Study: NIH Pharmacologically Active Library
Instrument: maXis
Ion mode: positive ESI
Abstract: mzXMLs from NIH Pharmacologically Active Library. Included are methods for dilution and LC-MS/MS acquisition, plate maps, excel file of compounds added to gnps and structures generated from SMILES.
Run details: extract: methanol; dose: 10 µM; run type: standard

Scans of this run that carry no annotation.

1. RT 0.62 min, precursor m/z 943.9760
<mz_values>153.9406 513.2669 715.3391 725.6985 732.5617 739.6954 918.5092</mz_values>
<intensity_values>88 894 999 543 228 543 491</intensity_values>

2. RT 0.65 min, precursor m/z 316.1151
<mz_values>107.0469 120.0826 135.0796 151.9970 154.0158 175.9149 197.0804 211.8900 214.0336 218.0356 219.0331 231.0379 232.0464 260.0570 262.0572 295.9483 301.0790 316.1163</mz_values>
<intensity_values>220 220 201 186 176 211 230 255 211 215 196 240 181 999 245 186 196 206</intensity_values>

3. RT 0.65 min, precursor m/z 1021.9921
<mz_values>153.9590 273.1587 414.2534 440.8867 472.4248 507.5064 541.8087 579.7075 676.7153 841.1455 860.5715 905.5551 907.9825 943.9846 944.0028 944.9362 945.0005 956.8801</mz_values>
<intensity_values>412 463 340 237 412 258 463 402 258 381 196 360 453 433 999 319 278 288</intensity_values>

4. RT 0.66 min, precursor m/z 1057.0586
<mz_values>136.0723 137.0843 508.2286 564.7101 696.0033 704.5834 776.6915 831.6248 880.6446 900.7339 920.8808 922.0771 927.5428 943.9967 944.9904 945.0953 945.9950 949.1503</mz_values>
<intensity_values>490 325 233 251 184 221 245 227 159 325 196 215 227 999 380 178 172 159</intensity_values>

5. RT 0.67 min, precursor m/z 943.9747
<mz_values>161.0224 415.8998 438.7996 483.4465 507.5154 604.1218 641.6724 645.9752 654.7514 665.7163 702.7355 704.6891 743.6356 757.8585 771.7404 850.6218 901.9709 902.0128</mz_values>
<intensity_values>825 760 782 869 847 825 521 500 391 695 565 456 673 630 999 434 521 630</intensity_values>

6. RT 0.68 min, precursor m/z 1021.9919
<mz_values>466.9724 483.8711 493.8784 533.0510 610.8770 612.7971 660.0844 669.6404 677.9949 688.6713 822.6319 891.5344 893.6632 908.6304 943.0527 944.0007 944.9744 945.0443</mz_values>
<intensity_values>72 224 405 282 261 217 224 94 217 188 290 253 210 217 210 999 470 478</intensity_values>

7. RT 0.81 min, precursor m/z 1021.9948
<mz_values>133.9861 173.0620 337.8737 507.9050 519.5076 528.5106 594.5899 648.8104 659.2503 671.5164 711.6852 768.4861 791.0062 910.9466 922.0215 943.9844 944.0970 1003.9537</mz_values>
<intensity_values>351 306 270 306 270 468 387 414 396 324 414 270 342 261 324 999 387 306</intensity_values>

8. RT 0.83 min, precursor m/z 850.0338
<mz_values>98.8834 236.9658 321.9145 328.9664 329.2444 339.9386 341.8038 388.9836 493.8165 502.2962 535.1761 563.9820 572.6795 579.0655 675.9855 798.8075 808.0106 809.0125</mz_values>
<intensity_values>274 296 333 281 237 289 318 333 259 244 296 340 200 200 192 170 999 192</intensity_values>

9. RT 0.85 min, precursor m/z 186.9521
<mz_values>48.0528 90.9027 95.0082 99.9710 112.9928 116.9753 122.9657 126.9684 130.9692 134.0992</mz_values>
<intensity_values>999 300 38 270 330 285 285 210 143 285</intensity_values>

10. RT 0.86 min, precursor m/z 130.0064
<mz_values>91.8712 116.9301</mz_values>
<intensity_values>52 999</intensity_values>

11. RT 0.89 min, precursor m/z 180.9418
<mz_values>79.0709 97.8569 97.9652 100.9305 101.0005 102.9946 114.9839 119.9605 152.0533 155.9733</mz_values>
<intensity_values>119 325 999 262 206 500 159 246 476 349</intensity_values>

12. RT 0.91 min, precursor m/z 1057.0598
<mz_values>136.0726 563.9673 625.7488 683.6760 687.1934 745.6882 790.9675 852.9739 865.2894 895.6093 943.6878 943.7489 943.9886 944.9825 946.3004 947.8195 956.6393 1037.9714</mz_values>
<intensity_values>498 217 130 130 194 154 115 146 103 95 154 79 999 138 95 79 75 154</intensity_values>

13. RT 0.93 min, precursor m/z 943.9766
<mz_values>107.9802 161.9759 217.0431 476.8951 529.7744 562.7342 590.6943 630.0578 647.6298 676.7613 722.6183 747.1017 794.4865 820.1097 926.2391 943.9863</mz_values>
<intensity_values>302 320 358 283 179 302 189 189 132 245 264 254 104 273 104 999</intensity_values>

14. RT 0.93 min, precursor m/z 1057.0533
<mz_values>91.9818 135.9400 136.0760 193.8997 562.9373 585.8812 615.8254 617.0510 759.9687 873.5347 937.7598 941.7991 943.9940 944.2195 944.9352 944.9977 945.0911 993.9703</mz_values>
<intensity_values>302 251 798 182 314 189 289 226 226 207 157 214 999 207 157 622 295 346</intensity_values>

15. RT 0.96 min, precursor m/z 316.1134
<mz_values>52.9670 70.1001 88.9603 95.0808 119.0878 154.0173 159.8600 183.0984 192.0223 197.0721 206.0890 215.0361 236.1206 238.1343 255.8760 260.0596 262.0624 272.0508</mz_values>
<intensity_values>330 356 364 423 406 372 381 339 372 686 322 372 432 364 322 999 779 339</intensity_values>

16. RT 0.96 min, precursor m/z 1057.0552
<mz_values>136.0490 136.0724 137.0818 234.0698 413.9005 517.5586 546.9533 597.7146 679.1397 700.4991 705.2430 767.4104 863.6736 880.0173 943.9851 946.5875 975.8801 1051.5000</mz_values>
<intensity_values>194 257 155 184 184 262 286 194 155 155 184 223 150 145 999 170 160 165</intensity_values>

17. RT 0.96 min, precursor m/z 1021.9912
<mz_values>249.1440 266.2679 288.9600 338.8511 608.8805 621.6823 637.1116 655.3873 728.2138 803.6007 824.7157 938.4422 943.7346 943.8278 944.0048 944.9977 945.9816 1021.9885</mz_values>
<intensity_values>222 321 173 191 179 173 204 142 247 130 327 142 234 179 999 253 247 247</intensity_values>

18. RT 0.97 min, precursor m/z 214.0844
<mz_values>136.0730 138.9595 164.9020 174.9260 197.9952</mz_values>
<intensity_values>999 380 390 320 330</intensity_values>

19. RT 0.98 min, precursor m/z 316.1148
<mz_values>103.0572 119.0900 123.0852 132.0830 135.0897 156.0155 160.0791 168.0764 187.1470 188.0548 196.0926 197.0763 208.1084 217.0449 230.0313 260.0571 272.0871 309.9078</mz_values>
<intensity_values>441 448 354 480 495 441 456 370 338 338 338 535 385 307 338 999 409 409</intensity_values>

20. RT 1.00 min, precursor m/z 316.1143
<mz_values>105.0673 126.0124 135.0850 136.0746 143.0816 156.0254 167.9809 197.0785 198.0849 210.1290 234.0625 238.1221 241.9087 260.0636 261.0678 262.0487 273.0927 302.0915</mz_values>
<intensity_values>410 739 999 430 320 440 400 509 330 430 450 320 480 839 340 310 340 340</intensity_values>

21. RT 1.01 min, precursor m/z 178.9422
<mz_values>101.0005 138.9830 140.9539</mz_values>
<intensity_values>999 467 337</intensity_values>

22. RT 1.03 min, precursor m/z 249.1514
<mz_values>117.9350 136.0746 138.0786 171.0621 181.0786 192.1326</mz_values>
<intensity_values>536 999 568 463 431 431</intensity_values>

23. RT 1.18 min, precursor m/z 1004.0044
<mz_values>118.8555 233.1602 413.7912 453.9455 473.8442 492.5340 713.6989 751.6183 765.0193 774.7114 807.6005 836.8320 881.9610 943.2714 943.9662 944.9961</mz_values>
<intensity_values>193 247 440 269 473 419 247 150 333 354 86 311 269 54 999 161</intensity_values>

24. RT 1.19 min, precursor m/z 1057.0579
<mz_values>114.1019 136.0305 136.0717 207.7812 260.0076 546.1439 563.6977 580.7615 633.5347 717.5754 733.4333 872.6642 942.0800 944.0027 944.9751 944.9907 945.0490 945.9878</mz_values>
<intensity_values>141 177 331 155 181 155 159 141 141 186 164 164 155 999 190 389 172 199</intensity_values>

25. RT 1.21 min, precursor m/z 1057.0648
<mz_values>133.9862 136.0715 137.0749 192.9365 324.1071 407.2224 535.5350 548.8640 549.9790 718.7012 922.0101 927.9485 943.9119 943.9803 945.0403 945.9933 1037.9587 1039.9091</mz_values>
<intensity_values>119 309 131 82 111 122 119 87 82 102 76 73 151 999 117 79 96 90</intensity_values>

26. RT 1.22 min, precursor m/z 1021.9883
<mz_values>343.4021 420.8909 517.0068 793.5054 825.0994 847.1072 861.6750 885.4113 890.9991 929.6166 932.1976 935.4516 935.7438 942.5021 943.9768 944.4647 944.9692 950.2601</mz_values>
<intensity_values>440 467 275 284 312 247 330 486 284 229 266 220 220 247 999 321 422 202</intensity_values>

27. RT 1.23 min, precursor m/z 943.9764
<mz_values>133.9792 177.0093 194.9794 283.1399 304.1500 337.3362 560.2771 565.9543 608.7876 637.9011 640.7042 762.6104 805.5547 820.3152 867.7384 923.0316 927.6937 933.4375</mz_values>
<intensity_values>719 799 200 819 719 799 999 520 500 639 479 879 459 559 719 660 360 520</intensity_values>

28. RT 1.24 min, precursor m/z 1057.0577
<mz_values>132.1127 136.0733 140.0641 609.9471 677.9943 733.1696 763.3526 850.5864 852.7471 914.2480 943.8773 943.9857 944.9980 945.1068 946.0059 964.4984 976.9630 1039.9474</mz_values>
<intensity_values>177 408 166 166 150 199 193 172 166 183 150 999 215 172 215 177 220 188</intensity_values>

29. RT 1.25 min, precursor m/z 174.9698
<mz_values>135.9470 138.8517 138.9526 138.9689 148.9498 156.9617 158.9579 174.9711</mz_values>
<intensity_values>525 371 391 484 463 999 309 443</intensity_values>

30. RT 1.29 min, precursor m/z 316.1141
<mz_values>107.0598 112.9991 126.0058 134.1037 148.0912 154.0157 159.0709 162.0900 171.0388 197.0811 200.1550 228.8647 238.1170 241.8902 257.9162 260.0590 273.0961 295.9207</mz_values>
<intensity_values>305 396 438 322 388 743 405 454 363 627 339 314 388 371 339 999 454 347</intensity_values>
